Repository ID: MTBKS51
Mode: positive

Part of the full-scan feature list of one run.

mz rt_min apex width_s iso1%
420.368 16.63 5.8e1 6 -
352.316 16.63 5.5e1 5 -
395.342 16.63 5.1e1 8 -
442.444 16.63 4.0e1 5 -
535.497 16.64 1.8e2 19 -
493.444 16.64 1.6e2 15 -
436.389 16.64 1.5e2 16 -
488.411 16.64 1.1e2 6 -
515.420 16.64 1.0e2 5 -
652.675 16.64 9.8e1 9 -
415.304 16.64 9.1e1 4 -
583.599 16.64 8.6e1 5 -
433.352 16.64 8.4e1 17 -
446.350 16.64 8.0e1 6 -
421.359 16.64 7.9e1 16 -
429.246 16.64 7.9e1 4 -
458.366 16.64 6.2e1 11 -
427.394 16.64 6.0e1 7 -
426.397 16.64 5.5e1 4 -
584.619 16.64 5.3e1 5 -
412.391 16.64 5.0e1 7 -
876.676 16.64 4.1e1 3 -
732.734 16.64 4.0e1 6 -
498.407 16.65 1.6e2 20 -
451.397 16.65 1.4e2 20 -
512.421 16.65 1.4e2 6 -
698.613 16.65 1.3e2 5 -
633.604 16.65 1.2e2 3 -
502.430 16.65 1.2e2 11 -
453.408 16.65 1.0e2 3 -
597.502 16.65 9.7e1 10 -
421.352 16.65 7.6e1 4 -
389.285 16.65 5.7e1 6 -
353.300 16.65 5.1e1 5 -
553.550 16.66 1.4e2 5 -
559.487 16.66 1.4e2 6 -
437.387 16.66 1.4e2 12 -
599.521 16.66 1.3e2 6 -
261.155 16.66 1.2e2 3 -
661.495 16.66 7.7e1 4 -
749.543 16.66 7.2e1 6 -
625.638 16.66 6.6e1 4 -
434.372 16.66 6.6e1 26 -
677.682 16.66 6.1e1 4 -
733.576 16.66 5.4e1 3 -
541.549 16.67 9.2e1 6 -
369.321 16.67 6.7e1 8 -
799.624 16.67 6.4e1 7 -
591.560 16.68 1.6e2 7 -
531.457 16.68 1.5e2 12 -
357.265 16.68 9.9e1 5 -
540.444 16.68 9.5e1 22 -
425.386 16.68 8.9e1 4 -
581.488 16.68 7.6e1 3 -
704.700 16.68 7.6e1 4 -
472.393 16.68 6.6e1 9 -
714.573 16.68 6.5e1 4 -
758.596 16.68 5.2e1 5 -
507.462 16.68 1.6e2 13 -
598.534 16.68 1.4e2 3 -
567.566 16.68 1.4e2 7 -
495.456 16.68 1.4e2 6 -
690.688 16.68 1.0e2 4 -
539.432 16.68 6.2e1 6 -
789.604 16.68 4.8e1 4 -
641.560 16.69 1.1e2 6 -
583.590 16.69 9.5e1 4 -
718.695 16.69 7.1e1 3 -
714.685 16.69 6.6e1 7 -
561.505 16.70 1.8e2 6 -
586.531 16.70 1.6e2 7 -
509.477 16.70 1.6e2 6 -
585.500 16.70 1.4e2 16 -
627.542 16.70 1.4e2 12 -
726.631 16.70 1.1e2 8 -
693.676 16.70 8.2e1 5 -
689.668 16.70 5.6e1 3 -
412.388 16.70 4.6e1 5 -
451.401 16.71 1.4e2 4 -
543.451 16.71 1.3e2 4 -
668.610 16.71 1.3e2 10 -
629.553 16.71 1.3e2 5 -
793.593 16.71 6.9e1 11 -
703.689 16.71 5.9e1 6 -
559.493 16.72 1.3e2 4 -
621.618 16.72 1.3e2 4 -
672.633 16.72 1.2e2 11 -
501.407 16.72 1.2e2 3 -
453.406 16.72 1.0e2 3 -
408.356 16.72 6.8e1 3 -
674.650 16.73 1.5e2 18 -
643.558 16.73 1.2e2 3 -
673.605 16.73 1.2e2 5 -
425.380 16.73 1.1e2 22 -
703.555 16.73 9.3e1 16 -
533.374 16.73 6.9e1 6 -
803.578 16.73 6.4e1 3 -
417.313 16.73 6.1e1 7 -
352.305 16.73 4.8e1 3 -
438.392 16.74 1.7e2 17 -
513.412 16.74 9.9e1 3 -
666.688 16.74 8.7e1 4 -
595.494 16.74 8.1e1 7 -
680.692 16.74 7.9e1 6 -
397.344 16.74 7.3e1 6 -
707.498 16.74 7.0e1 13 -
492.454 16.74 1.7e2 13 -
577.553 16.74 1.6e2 6 -
543.455 16.74 1.5e2 21 -
443.346 16.74 8.6e1 14 -
582.490 16.74 8.1e1 3 -
697.584 16.74 7.8e1 7 -
716.565 16.74 7.2e1 9 -
409.361 16.74 6.4e1 19 -
786.630 16.74 4.8e1 5 -
420.358 16.74 4.7e1 5 -
491.427 16.75 1.6e2 19 -
517.444 16.75 1.5e2 3 -
449.387 16.75 1.4e2 4 -
669.569 16.75 1.0e2 6 -
671.577 16.75 9.4e1 5 -
653.676 16.75 6.4e1 2 -
708.601 16.75 6.0e1 4 -
772.603 16.75 5.4e1 5 -
732.725 16.75 5.1e1 8 -
497.380 16.75 4.5e1 4 -
456.369 16.75 4.2e1 4 -
613.524 16.76 1.6e2 13 -
658.625 16.76 1.3e2 16 -
720.720 16.76 5.4e1 6 -
442.428 16.76 5.1e1 4 -
379.309 16.77 1.5e2 58 -
555.468 16.77 1.1e2 6 -
499.401 16.77 1.1e2 11 -
488.420 16.77 9.8e1 5 -
394.343 16.77 9.0e1 6 -
639.539 16.77 8.3e1 5 -
273.174 16.77 7.7e1 16 -
446.357 16.77 7.4e1 3 -
457.365 16.77 7.3e1 3 -
612.651 16.77 4.4e1 8 -
607.592 16.78 1.6e2 5 -
447.364 16.78 1.4e2 21 -
635.616 16.78 1.3e2 5 -
585.509 16.78 1.2e2 6 -
686.654 16.78 1.0e2 16 -
851.248 16.78 9.4e1 5 83
652.566 16.78 8.5e1 6 -
460.385 16.78 7.6e1 6 -
772.588 16.78 6.5e1 7 -
444.356 16.78 6.0e1 3 -
834.638 16.78 5.1e1 4 -
742.717 16.78 4.0e1 4 -
507.457 16.79 1.8e2 3 -
640.577 16.79 1.6e2 3 -
595.594 16.79 1.6e2 18 -
567.565 16.79 1.6e2 14 -
441.373 16.79 1.5e2 3 -
487.391 16.79 1.3e2 11 -
415.304 16.79 9.8e1 15 -
470.465 16.79 9.1e1 11 -
747.563 16.79 7.2e1 4 -
395.340 16.79 6.8e1 7 -
217.112 16.79 6.3e1 18 -
402.299 16.79 5.1e1 12 -
721.557 16.79 4.9e1 3 -
553.554 16.79 1.3e2 7 -
654.580 16.79 1.3e2 10 -
501.414 16.79 1.2e2 7 -
453.417 16.79 1.1e2 4 -
637.643 16.79 1.1e2 5 -
366.322 16.79 8.4e1 15 -
790.607 16.79 7.3e1 8 -
691.547 16.79 6.3e1 4 -
729.582 16.79 5.9e1 8 -
352.309 16.79 5.4e1 10 -
760.590 16.79 5.1e1 4 -
662.654 16.80 1.8e2 7 53
503.423 16.80 1.6e2 10 -
598.526 16.80 1.4e2 5 -
712.615 16.80 1.3e2 5 -
502.425 16.80 1.2e2 8 -
439.396 16.80 1.1e2 9 -
682.614 16.80 1.1e2 6 -
850.255 16.80 1.1e2 7 -
500.417 16.80 9.0e1 6 -
609.509 16.80 8.7e1 5 -
382.334 16.80 5.9e1 6 -
368.316 16.80 5.4e1 11 -
514.536 16.80 4.6e1 7 -
461.383 16.81 1.6e2 21 -
481.440 16.81 1.5e2 11 -
607.601 16.81 1.5e2 5 -
490.433 16.81 1.4e2 19 -
515.430 16.81 1.3e2 14 -
633.606 16.81 1.3e2 3 -
514.437 16.81 9.2e1 9 -
597.610 16.81 8.9e1 4 -
497.486 16.81 8.3e1 7 -
369.325 16.81 7.5e1 4 -
